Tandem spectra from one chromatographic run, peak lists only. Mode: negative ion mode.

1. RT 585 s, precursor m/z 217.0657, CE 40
1. 201.0725[999]
2. 202.0788[571]
3. 203.0886[263]
4. 217.0674[57]
5. 201.0970[34]

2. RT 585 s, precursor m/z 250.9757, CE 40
1. 201.0726[999]
2. 202.0788[611]
3. 203.0890[292]
4. 84.9913[134]

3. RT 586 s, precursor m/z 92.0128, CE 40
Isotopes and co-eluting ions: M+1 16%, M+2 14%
1. 66.0099[999]
2. 65.0150[367]
3. 75.9057[180]
4. 51.8973[172]

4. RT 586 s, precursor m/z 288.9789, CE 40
1. 201.0723[999]
2. 202.0788[555]
3. 203.0880[276]

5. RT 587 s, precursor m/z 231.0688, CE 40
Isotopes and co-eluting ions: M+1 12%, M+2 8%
1. 201.0728[999]
2. 202.0788[599]
3. 203.0891[253]

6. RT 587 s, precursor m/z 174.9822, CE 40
1. 174.9841[999]
2. 108.9914[930]
3. 88.3061[717]
4. 88.7888[619]
5. 83.7738[588]

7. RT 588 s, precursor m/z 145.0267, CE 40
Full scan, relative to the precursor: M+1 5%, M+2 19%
1. 145.0269[999]
2. 66.0101[436]
3. 84.3152[227]
4. 87.1131[213]
5. 95.7570[200]

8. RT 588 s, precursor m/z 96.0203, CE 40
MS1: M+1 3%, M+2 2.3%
1. 96.0208[999]

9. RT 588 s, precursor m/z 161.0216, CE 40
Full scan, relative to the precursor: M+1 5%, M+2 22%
1. 66.0103[999]
2. 66.5014[739]
3. 50.2594[698]

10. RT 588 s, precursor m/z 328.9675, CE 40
1. 201.0724[999]
2. 202.0788[554]
3. 203.0886[299]
4. 162.9841[37]
5. 201.0965[33]

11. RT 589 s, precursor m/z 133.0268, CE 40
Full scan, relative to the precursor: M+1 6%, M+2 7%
1. 133.0276[999]
2. 88.3984[724]
3. 122.4736[714]

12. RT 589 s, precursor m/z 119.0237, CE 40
1. 66.0100[999]
2. 93.0213[296]
3. 92.0134[204]
4. 92.0255[72]

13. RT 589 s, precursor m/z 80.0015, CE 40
1. 80.0019[999]
2. 68.7593[24]

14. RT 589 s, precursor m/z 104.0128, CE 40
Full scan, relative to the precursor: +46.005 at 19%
1. 104.0135[999]

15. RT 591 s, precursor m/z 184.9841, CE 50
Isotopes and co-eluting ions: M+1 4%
1. 111.5258[999]
2. 105.8136[774]

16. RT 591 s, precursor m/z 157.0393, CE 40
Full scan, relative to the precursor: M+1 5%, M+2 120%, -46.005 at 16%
1. 157.0407[999]
2. 70.2617[242]
3. 86.8951[211]
4. 73.4547[195]
5. 57.2777[191]

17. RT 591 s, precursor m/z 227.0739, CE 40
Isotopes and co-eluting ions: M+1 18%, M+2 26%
1. 201.0722[999]
2. 202.0788[594]
3. 203.0882[269]

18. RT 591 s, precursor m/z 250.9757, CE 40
1. 201.0724[999]
2. 202.0788[569]
3. 203.0888[277]

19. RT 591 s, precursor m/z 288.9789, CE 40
1. 201.0719[999]
2. 202.0788[618]
3. 203.0878[280]
4. 201.0961[33]
5. 219.0820[32]

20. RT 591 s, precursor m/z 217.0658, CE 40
1. 201.0726[999]
2. 202.0788[576]
3. 203.0886[243]
4. 217.0668[142]
5. 201.0965[35]

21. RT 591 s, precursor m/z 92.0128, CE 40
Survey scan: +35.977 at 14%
1. 66.0101[999]
2. 65.0148[646]
3. 92.0135[242]

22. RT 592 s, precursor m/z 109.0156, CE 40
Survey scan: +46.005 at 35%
1. 109.0166[999]
2. 85.5240[274]

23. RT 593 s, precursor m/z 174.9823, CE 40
1. 98.7398[999]
2. 58.1493[964]
3. 50.1775[929]

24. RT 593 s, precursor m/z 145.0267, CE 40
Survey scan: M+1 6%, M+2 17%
1. 145.0274[999]
2. 66.0103[322]
3. 66.8445[159]
4. 123.5518[158]
5. 53.2001[155]
6. 70.9140[154]
7. 99.3724[146]
8. 74.4193[146]
9. 58.4347[145]

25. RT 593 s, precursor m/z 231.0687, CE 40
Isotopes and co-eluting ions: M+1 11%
1. 201.0721[999]
2. 202.0788[513]
3. 203.0881[281]
4. 219.0826[32]

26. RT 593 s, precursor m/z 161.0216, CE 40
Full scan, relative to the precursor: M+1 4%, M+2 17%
1. 161.0226[999]
2. 69.4373[527]
3. 63.3027[435]
4. 55.3320[422]

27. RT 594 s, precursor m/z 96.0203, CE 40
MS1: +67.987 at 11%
1. 96.0209[999]
2. 55.8770[22]
3. 51.3838[21]
4. 54.2184[20]
5. 66.5633[18]

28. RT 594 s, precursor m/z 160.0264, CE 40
1. 133.0271[999]
2. 66.0101[223]
3. 142.1286[79]
4. 152.1859[76]

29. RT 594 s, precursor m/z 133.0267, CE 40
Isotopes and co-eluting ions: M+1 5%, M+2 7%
1. 74.6755[999]
2. 82.1596[935]
3. 51.5521[918]
4. 100.1246[907]

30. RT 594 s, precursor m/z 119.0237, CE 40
1. 66.0101[999]
2. 92.0133[332]
3. 93.0213[255]

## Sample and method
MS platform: Thermo Orbitrap Exploris 120
Method: QC scan range m/z 70-1050
Run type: pooled QC
Run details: chromatography: HILIC; Atlantis Premier BEH Z-HILIC Column (2.1 × 100 mm, 1.7 μm); material: Colon
Data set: Untargeted metabolomics of the colon tissues from TIGARf/f mice and TIGARf/fVil1-Cre mice
